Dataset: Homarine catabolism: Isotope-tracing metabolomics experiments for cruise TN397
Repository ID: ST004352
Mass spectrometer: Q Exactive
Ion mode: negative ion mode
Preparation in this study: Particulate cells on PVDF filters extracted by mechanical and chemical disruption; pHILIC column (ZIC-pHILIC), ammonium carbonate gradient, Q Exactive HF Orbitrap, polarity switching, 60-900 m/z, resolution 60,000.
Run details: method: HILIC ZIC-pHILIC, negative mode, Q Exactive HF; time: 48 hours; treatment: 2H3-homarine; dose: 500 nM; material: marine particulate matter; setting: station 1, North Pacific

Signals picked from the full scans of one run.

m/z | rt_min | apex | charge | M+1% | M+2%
177.077 | 10.84 | 1.1e5 | - | - | -
136.891 | 10.84 | 9.0e4 | - | - | -
190.072 | 10.84 | 8.7e4 | - | - | -
135.055 | 10.84 | 7.8e4 | - | - | -
161.082 | 10.84 | 7.2e4 | - | - | -
184.927 | 10.84 | 6.7e4 | - | - | -
104.024 | 10.84 | 6.5e4 | - | - | -
140.046 | 10.84 | 6.3e4 | - | - | -
184.062 | 10.84 | 5.9e4 | - | - | -
97.018 | 10.84 | 5.0e4 | - | - | -
169.833 | 10.84 | 4.9e4 | - | - | -
183.067 | 10.84 | 4.7e4 | - | - | -
148.062 | 10.84 | 4.3e4 | - | - | -
74.961 | 10.85 | 5.8e4 | - | - | -
167.836 | 10.85 | 4.9e4 | - | - | -
228.070 | 10.85 | 4.3e4 | - | - | -
245.043 | 10.85 | 4.2e4 | - | - | -
219.045 | 10.87 | 5.1e4 | - | - | -
79.956 | 10.87 | 3.6e4 | - | - | -
138.030 | 10.88 | 6.3e4 | - | - | -
94.003 | 10.88 | 4.2e4 | - | - | -
185.082 | 10.88 | 4.2e4 | - | - | -
181.071 | 10.90 | 8.1e4 | - | - | -
61.036 | 10.90 | 6.7e4 | - | - | -
130.027 | 10.90 | 5.4e4 | - | - | -
116.034 | 10.90 | 4.2e4 | - | - | -
151.039 | 10.90 | 3.5e4 | - | - | -
117.018 | 10.91 | 1.1e5 | - | - | -
170.833 | 10.91 | 4.9e4 | - | - | -
82.960 | 10.91 | 4.0e4 | - | - | -
99.008 | 10.93 | 4.4e4 | - | - | -
94.040 | 10.93 | 3.6e4 | - | - | -
111.055 | 10.95 | 1.8e5 | - | - | -
160.062 | 10.95 | 4.9e4 | - | - | -
138.066 | 10.96 | 1.0e5 | - | - | -
90.009 | 10.98 | 1.2e5 | - | - | -
133.984 | 10.99 | 5.7e4 | - | - | -
200.094 | 10.99 | 4.9e4 | - | - | -
156.056 | 10.99 | 4.8e4 | - | - | -
168.049 | 10.99 | 4.2e4 | - | - | -
154.061 | 11.01 | 5.7e4 | - | - | -
205.159 | 11.01 | 5.4e4 | - | - | -
190.974 | 11.01 | 3.7e4 | - | - | -
214.080 | 11.02 | 6.6e4 | - | - | -
61.027 | 11.04 | 9.2e4 | - | - | -
112.014 | 11.04 | 5.1e4 | - | - | -
172.976 | 11.04 | 3.6e4 | - | - | -
115.003 | 11.06 | 3.4e5 | - | - | -
165.040 | 11.06 | 5.4e4 | - | - | -
61.037 | 11.06 | 4.9e4 | - | - | -
103.039 | 11.06 | 4.9e4 | - | - | -
321.049 | 11.06 | 4.5e4 | - | - | -
95.975 | 11.07 | 2.4e5 | - | - | -
134.981 | 11.07 | 5.2e4 | - | - | -
232.924 | 11.09 | 6.7e4 | - | - | -
154.946 | 11.10 | 2.1e5 | - | - | -
174.954 | 11.10 | 5.4e4 | - | - | -
206.952 | 11.10 | 4.3e4 | - | - | -
145.013 | 11.10 | 4.0e4 | - | - | -
94.003 | 11.12 | 4.3e4 | - | - | -
84.008 | 11.17 | 1.6e5 | - | - | -
129.030 | 11.17 | 5.5e4 | - | - | -
205.072 | 11.18 | 4.3e4 | - | - | -
61.000 | 11.20 | 4.6e5 | - | - | -
66.008 | 11.20 | 3.8e5 | - | - | -
148.051 | 11.20 | 3.7e5 | - | - | -
120.056 | 11.20 | 3.6e5 | - | - | -
134.035 | 11.20 | 3.4e5 | - | - | -
80.916 | 11.20 | 3.4e5 | - | - | -
131.035 | 11.20 | 3.4e5 | - | - | -
122.035 | 11.20 | 3.2e5 | - | - | -
85.028 | 11.20 | 3.1e5 | - | - | -
133.051 | 11.20 | 2.9e5 | - | - | -
107.043 | 11.20 | 2.8e5 | - | - | -
110.035 | 11.20 | 2.6e5 | - | - | -
78.918 | 11.20 | 2.5e5 | - | - | -
134.894 | 11.20 | 2.5e5 | - | - | -
171.067 | 11.20 | 2.4e5 | - | - | -
157.051 | 11.20 | 2.4e5 | - | - | -
159.067 | 11.20 | 2.1e5 | - | - | -
147.067 | 11.20 | 1.8e5 | - | - | -
108.019 | 11.20 | 1.8e5 | - | - | -
175.062 | 11.20 | 1.7e5 | - | - | -
84.019 | 11.20 | 1.5e5 | - | - | -
125.035 | 11.20 | 1.4e5 | - | - | -
135.067 | 11.20 | 1.3e5 | - | - | -
149.046 | 11.20 | 1.2e5 | - | - | -
177.077 | 11.20 | 1.2e5 | - | - | -
173.082 | 11.20 | 1.2e5 | - | - | -
89.013 | 11.20 | 1.1e5 | - | - | -
198.078 | 11.20 | 8.8e4 | - | - | -
96.959 | 11.20 | 8.6e4 | - | - | -
187.062 | 11.20 | 8.6e4 | - | - | -
146.035 | 11.20 | 8.0e4 | - | - | -
202.073 | 11.20 | 7.7e4 | - | - | -
161.082 | 11.20 | 7.0e4 | - | - | -
120.019 | 11.20 | 6.8e4 | - | - | -
140.046 | 11.20 | 6.5e4 | - | - | -
110.024 | 11.20 | 6.2e4 | - | - | -
214.079 | 11.20 | 5.9e4 | - | - | -
185.082 | 11.20 | 5.9e4 | - | - | -
162.078 | 11.20 | 5.5e4 | - | - | -
150.030 | 11.20 | 5.5e4 | - | - | -
158.046 | 11.20 | 5.4e4 | - | - | -
94.038 | 11.20 | 5.2e4 | - | - | -
165.077 | 11.20 | 5.2e4 | - | - | -
201.078 | 11.20 | 5.0e4 | - | - | -
137.046 | 11.20 | 4.9e4 | - | - | -
130.040 | 11.21 | 3.3e5 | - | - | -
118.040 | 11.21 | 2.6e5 | - | - | -
90.009 | 11.21 | 2.1e5 | - | - | -
121.040 | 11.21 | 1.3e5 | - | - | -
144.056 | 11.21 | 1.2e5 | - | - | -
116.024 | 11.21 | 1.2e5 | - | - | -
160.051 | 11.21 | 8.2e4 | - | - | -
237.061 | 11.21 | 5.7e4 | - | - | -
193.014 | 11.21 | 5.7e4 | - | - | -
171.138 | 11.21 | 5.4e4 | - | - | -
216.089 | 11.21 | 5.2e4 | - | - | -
166.061 | 11.21 | 4.6e4 | - | - | -
164.082 | 11.21 | 4.6e4 | - | - | -
156.056 | 11.21 | 4.4e4 | - | - | -
210.078 | 11.21 | 4.3e4 | - | - | -
151.039 | 11.21 | 4.3e4 | - | - | -
441.037 | 11.23 | 1.8e5 | - | - | -
289.054 | 11.23 | 1.3e5 | - | - | -
312.130 | 11.23 | 4.6e4 | - | - | -
101.060 | 11.24 | 1.8e5 | - | - | -
214.080 | 11.24 | 8.4e4 | - | - | -
117.091 | 11.24 | 5.7e4 | - | - | -
280.104 | 11.24 | 5.6e4 | - | - | -
188.057 | 11.24 | 5.2e4 | - | - | -
289.042 | 11.26 | 2.2e5 | - | - | -
101.034 | 11.26 | 7.1e4 | - | - | -
111.019 | 11.27 | 1.2e5 | - | - | -
92.032 | 11.27 | 4.7e4 | - | - | -
143.035 | 11.27 | 4.5e4 | - | - | -
96.056 | 11.29 | 1.6e5 | - | - | -
269.085 | 11.29 | 9.2e4 | - | - | -
119.024 | 11.29 | 8.7e4 | - | - | -
133.040 | 11.29 | 8.7e4 | - | - | -
123.019 | 11.29 | 7.8e4 | - | - | -
190.073 | 11.29 | 6.6e4 | - | - | -
228.089 | 11.29 | 6.4e4 | - | - | -
178.061 | 11.29 | 5.2e4 | - | - | -
116.034 | 11.29 | 4.7e4 | - | - | -
117.045 | 11.29 | 4.4e4 | - | - | -
91.039 | 11.29 | 4.4e4 | - | - | -
215.009 | 11.29 | 4.3e4 | - | - | -
93.020 | 11.29 | 4.0e4 | - | - | -
88.039 | 11.31 | 8.4e4 | - | - | -
119.060 | 11.31 | 6.9e4 | - | - | -
307.052 | 11.31 | 5.0e4 | - | - | -
270.080 | 11.31 | 4.6e4 | - | - | -
115.029 | 11.31 | 3.8e4 | - | - | -
115.075 | 11.34 | 2.9e5 | - | - | -
237.124 | 11.34 | 9.0e4 | - | - | -
131.045 | 11.34 | 7.7e4 | - | - | -
128.034 | 11.34 | 7.5e4 | - | - | -
195.050 | 11.34 | 5.0e4 | - | - | -
174.078 | 11.34 | 4.1e4 | - | - | -
173.045 | 11.35 | 3.6e5 | - | - | -
127.050 | 11.35 | 1.1e5 | - | - | -
129.055 | 11.35 | 9.2e4 | - | - | -
61.027 | 11.35 | 9.2e4 | - | - | -
138.030 | 11.35 | 6.5e4 | - | - | -
112.014 | 11.35 | 5.4e4 | - | - | -
216.089 | 11.35 | 3.8e4 | - | - | -
115.039 | 11.37 | 1.6e5 | - | - | -
138.066 | 11.37 | 1.3e5 | - | - | -
189.078 | 11.37 | 1.1e5 | - | - | -
73.016 | 11.37 | 5.0e4 | - | - | -
147.029 | 11.37 | 3.8e4 | - | - | -
99.019 | 11.38 | 1.8e5 | - | - | -
162.078 | 11.38 | 5.6e4 | - | - | -
185.041 | 11.38 | 4.6e4 | - | - | -
160.062 | 11.38 | 4.5e4 | - | - | -
226.913 | 11.38 | 4.2e4 | - | - | -
61.001 | 11.41 | 4.5e5 | - | - | -
76.990 | 11.41 | 1.9e5 | - | - | -
201.078 | 11.43 | 4.1e4 | - | - | -
134.981 | 11.44 | 7.4e4 | - | - | -
243.099 | 11.44 | 5.9e4 | - | - | -
103.039 | 11.44 | 4.4e4 | - | - | -
219.051 | 11.44 | 3.5e4 | - | - | -
169.097 | 11.46 | 4.7e4 | - | - | -
161.045 | 11.49 | 9.1e4 | - | - | -
112.039 | 11.51 | 4.3e4 | - | - | -
61.037 | 11.52 | 8.7e4 | - | - | -
99.044 | 11.52 | 5.4e4 | - | - | -
161.082 | 11.52 | 4.2e4 | - | - | -
91.039 | 11.54 | 4.7e4 | - | - | -
215.009 | 11.54 | 4.2e4 | - | - | -
216.089 | 11.54 | 3.8e4 | - | - | -
206.952 | 11.54 | 3.7e4 | - | - | -
164.082 | 11.54 | 3.7e4 | - | - | -
174.066 | 11.54 | 3.5e4 | - | - | -
71.013 | 11.55 | 4.0e5 | - | - | -
122.035 | 11.55 | 2.2e5 | - | - | -
133.040 | 11.55 | 7.3e4 | - | - | -
190.974 | 11.55 | 5.3e4 | - | - | -
139.050 | 11.55 | 5.1e4 | - | - | -
99.008 | 11.55 | 4.7e4 | - | - | -
195.051 | 11.55 | 4.2e4 | - | - | -
164.046 | 11.55 | 4.1e4 | - | - | -
158.046 | 11.55 | 3.8e4 | - | - | -
318.096 | 11.57 | 5.5e4 | - | - | -
227.058 | 11.57 | 4.2e4 | - | - | -
61.002 | 11.58 | 1.5e5 | - | - | -
91.021 | 11.60 | 2.2e5 | - | - | -
101.060 | 11.60 | 1.8e5 | - | - | -
92.049 | 11.60 | 1.3e5 | - | - | -
133.984 | 11.60 | 5.7e4 | - | - | -
171.006 | 11.60 | 5.3e4 | - | - | -
129.018 | 11.60 | 3.5e4 | - | - | -
152.970 | 11.62 | 1.0e5 | - | - | -
104.034 | 11.62 | 6.8e4 | - | - | -
80.011 | 11.62 | 6.3e4 | - | - | -
226.910 | 11.62 | 3.6e4 | - | - | -
61.036 | 11.63 | 1.1e5 | - | - | -
155.946 | 11.63 | 1.0e5 | - | - | -
441.125 | 11.63 | 8.9e4 | - | - | -
312.899 | 11.65 | 5.5e4 | - | - | -
112.014 | 11.65 | 5.1e4 | - | - | -
134.960 | 11.66 | 3.1e5 | - | - | -
78.966 | 11.66 | 1.1e5 | - | - | -
235.953 | 11.66 | 8.9e4 | - | - | -
214.048 | 11.66 | 8.8e4 | - | - | -
100.039 | 11.66 | 8.8e4 | - | - | -
346.056 | 11.66 | 8.4e4 | - | - | -
164.071 | 11.66 | 7.3e4 | - | - | -
212.928 | 11.66 | 6.9e4 | - | - | -
82.960 | 11.66 | 6.4e4 | - | - | -
313.931 | 11.66 | 4.5e4 | - | - | -
286.912 | 11.68 | 3.4e5 | - | - | -
174.954 | 11.68 | 3.0e5 | - | - | -
288.909 | 11.68 | 1.7e5 | - | - | -
311.902 | 11.68 | 8.4e4 | - | - | -
364.889 | 11.68 | 7.4e4 | - | - | -
100.003 | 11.68 | 5.9e4 | - | - | -
370.868 | 11.68 | 5.6e4 | - | - | -
94.963 | 11.68 | 5.5e4 | - | - | -
66.008 | 11.69 | 3.1e5 | - | - | -
107.024 | 11.69 | 2.1e5 | - | - | -
156.943 | 11.69 | 1.1e5 | - | - | -
67.029 | 11.69 | 1.1e5 | - | - | -
77.968 | 11.69 | 1.1e5 | - | - | -
104.024 | 11.69 | 7.3e4 | - | - | -
166.061 | 11.69 | 6.9e4 | - | - | -
194.939 | 11.69 | 5.7e4 | - | - | -
84.027 | 11.69 | 5.0e4 | - | - | -
136.957 | 11.69 | 4.7e4 | - | - | -
115.014 | 11.69 | 4.0e4 | - | - | -
195.905 | 11.69 | 3.9e4 | - | - | -
310.902 | 11.71 | 3.3e5 | - | - | -
292.892 | 11.71 | 2.0e5 | - | - | -
283.264 | 11.71 | 1.1e5 | - | - | -
212.937 | 11.71 | 8.9e4 | - | - | -
61.027 | 11.72 | 9.8e4 | - | - | -
233.924 | 11.72 | 7.5e4 | - | - | -
132.953 | 11.72 | 6.2e4 | - | - | -
211.931 | 11.72 | 5.5e4 | - | - | -
209.934 | 11.74 | 1.6e5 | - | - | -
150.937 | 11.74 | 8.1e4 | - | - | -
135.970 | 11.74 | 5.3e4 | - | - | -
123.019 | 11.74 | 5.2e4 | - | - | -
164.046 | 11.74 | 5.1e4 | - | - | -
234.921 | 11.74 | 5.0e4 | - | - | -
130.956 | 11.75 | 1.0e5 | - | - | -
205.159 | 11.75 | 6.6e4 | - | - | -
287.912 | 11.75 | 6.0e4 | - | - | -
95.028 | 11.75 | 5.6e4 | - | - | -
92.032 | 11.75 | 4.4e4 | - | - | -
122.035 | 11.77 | 2.0e5 | - | - | -
186.078 | 11.77 | 1.7e5 | - | - | -
147.029 | 11.77 | 9.2e4 | - | - | -
188.056 | 11.77 | 9.0e4 | - | - | -
124.061 | 11.77 | 3.6e4 | - | - | -
118.040 | 11.79 | 2.2e5 | - | - | -
157.011 | 11.79 | 6.1e4 | - | - | -
174.961 | 11.82 | 6.6e4 | - | - | -
61.017 | 11.83 | 4.2e5 | - | - | -
194.905 | 11.83 | 1.7e5 | - | - | -
146.071 | 11.83 | 1.2e5 | - | - | -
61.027 | 11.83 | 9.5e4 | - | - | -
214.080 | 11.83 | 9.1e4 | - | - | -
61.003 | 11.83 | 8.2e4 | - | - | -
94.931 | 11.83 | 6.0e4 | - | - | -
200.094 | 11.83 | 5.5e4 | - | - | -
216.089 | 11.83 | 4.9e4 | - | - | -
228.070 | 11.83 | 4.2e4 | - | - | -
94.004 | 11.86 | 4.2e4 | - | - | -
112.014 | 11.88 | 4.8e4 | - | - | -
132.993 | 11.88 | 4.5e4 | - | - | -
226.018 | 11.90 | 7.0e4 | - | - | -
73.016 | 11.90 | 5.7e4 | - | - | -
166.061 | 11.90 | 5.3e4 | - | - | -
239.106 | 11.90 | 3.8e4 | - | - | -
143.107 | 11.91 | 1.5e5 | - | - | -
202.003 | 11.91 | 6.4e4 | - | - | -
162.078 | 11.91 | 4.1e4 | - | - | -
94.963 | 11.91 | 4.0e4 | - | - | -
116.927 | 11.93 | 2.4e5 | - | - | -
181.014 | 11.93 | 1.9e5 | - | - | -
186.025 | 11.93 | 1.8e5 | - | - | -
140.046 | 11.93 | 6.0e4 | - | - | -
104.024 | 11.93 | 5.6e4 | - | - | -
244.016 | 11.93 | 5.3e4 | - | - | -
117.928 | 11.93 | 3.5e4 | - | - | -
123.055 | 11.94 | 2.5e5 | - | - | -
160.051 | 11.94 | 7.9e4 | - | - | -
164.046 | 11.94 | 5.7e4 | - | - | -
174.067 | 11.94 | 4.1e4 | - | - | -
168.027 | 11.96 | 9.8e4 | - | - | -
320.011 | 11.96 | 7.1e4 | - | - | -
150.030 | 11.96 | 5.4e4 | - | - | -
164.082 | 11.97 | 5.2e4 | - | - | -
183.067 | 11.97 | 3.9e4 | - | - | -
194.996 | 11.99 | 1.7e5 | - | - | -
134.071 | 11.99 | 8.4e4 | - | - | -
112.998 | 12.02 | 1.4e5 | - | - | -
213.073 | 12.02 | 9.3e4 | - | - | -
66.008 | 12.05 | 2.7e5 | - | - | -
76.987 | 12.05 | 2.0e5 | - | - | -
108.056 | 12.05 | 9.7e4 | - | - | -
202.073 | 12.05 | 6.7e4 | - | - | -
94.040 | 12.05 | 5.0e4 | - | - | -
137.046 | 12.05 | 4.8e4 | - | - | -
85.040 | 12.05 | 3.9e4 | - | - | -
113.023 | 12.05 | 3.7e4 | - | - | -
136.051 | 12.07 | 3.4e5 | - | - | -
122.035 | 12.07 | 2.9e5 | - | - | -
121.051 | 12.07 | 2.7e5 | - | - | -
163.062 | 12.07 | 2.6e5 | - | - | -
110.035 | 12.07 | 2.4e5 | - | - | -
90.009 | 12.07 | 2.3e5 | - | - | -
124.051 | 12.07 | 2.3e5 | - | - | -
114.019 | 12.07 | 1.3e5 | - | - | -
116.024 | 12.07 | 1.2e5 | - | - | -
84.019 | 12.07 | 1.0e5 | - | - | -
187.062 | 12.07 | 8.8e4 | - | - | -
190.073 | 12.07 | 7.8e4 | - | - | -
135.067 | 12.07 | 6.3e4 | - | - | -
174.078 | 12.07 | 5.9e4 | - | - | -
184.062 | 12.07 | 5.9e4 | - | - | -
160.062 | 12.07 | 5.8e4 | - | - | -
200.094 | 12.07 | 5.5e4 | - | - | -
135.030 | 12.07 | 5.3e4 | - | - | -
199.170 | 12.07 | 4.2e4 | - | - | -
317.055 | 12.08 | 3.1e5 | 1 | 17 | -
87.008 | 12.08 | 1.6e5 | - | - | -
61.027 | 12.08 | 9.3e4 | - | - | -
166.062 | 12.08 | 4.6e4 | - | - | -
226.907 | 12.08 | 3.8e4 | - | - | -
134.894 | 12.10 | 7.8e4 | - | - | -
120.019 | 12.10 | 5.6e4 | - | - | -
94.004 | 12.10 | 4.9e4 | - | - | -
116.034 | 12.10 | 4.3e4 | - | - | -
162.078 | 12.10 | 4.2e4 | - | - | -
61.036 | 12.11 | 1.0e5 | - | - | -
117.091 | 12.11 | 6.1e4 | - | - | -
61.037 | 12.11 | 6.1e4 | - | - | -
61.009 | 12.11 | 4.3e4 | - | - | -
61.115 | 12.13 | 2.2e5 | - | - | -
185.082 | 12.13 | 6.2e4 | - | - | -
179.057 | 12.13 | 4.2e4 | - | - | -
379.083 | 12.14 | 7.4e4 | - | - | -
61.043 | 12.14 | 5.0e4 | - | - | -
377.086 | 12.16 | 2.0e5 | - | - | -
61.004 | 12.16 | 8.1e4 | - | - | -
363.079 | 12.16 | 5.3e4 | - | - | -
124.059 | 12.16 | 4.8e4 | - | - | -
158.072 | 12.16 | 4.3e4 | - | - | -
174.067 | 12.16 | 3.7e4 | - | - | -
122.035 | 12.22 | 2.6e5 | - | - | -
170.996 | 12.22 | 6.2e4 | - | - | -
131.082 | 12.24 | 4.1e4 | - | - | -
61.002 | 12.25 | 1.3e5 | - | - | -
88.039 | 12.27 | 1.1e5 | - | - | -
214.081 | 12.27 | 9.4e4 | - | - | -
157.011 | 12.27 | 5.5e4 | - | - | -
174.088 | 12.27 | 4.3e4 | - | - | -
191.975 | 12.27 | 4.2e4 | - | - | -
156.943 | 12.28 | 5.2e4 | - | - | -
130.956 | 12.28 | 4.2e4 | - | - | -
150.066 | 12.30 | 2.4e5 | - | - | -
75.993 | 12.30 | 2.1e5 | - | - | -
139.050 | 12.30 | 6.1e4 | - | - | -
160.062 | 12.30 | 5.1e4 | - | - | -
178.062 | 12.30 | 4.0e4 | - | - | -
132.019 | 12.30 | 3.7e4 | - | - | -
61.027 | 12.31 | 8.3e4 | - | - | -
212.937 | 12.31 | 3.9e4 | - | - | -
113.023 | 12.33 | 5.1e4 | - | - | -
183.067 | 12.33 | 3.7e4 | - | - | -
159.029 | 12.36 | 7.5e4 | - | - | -
172.010 | 12.36 | 5.4e4 | - | - | -
199.170 | 12.36 | 3.6e4 | - | - | -
105.045 | 12.37 | 3.3e5 | - | - | -
131.035 | 12.37 | 2.8e5 | - | - | -
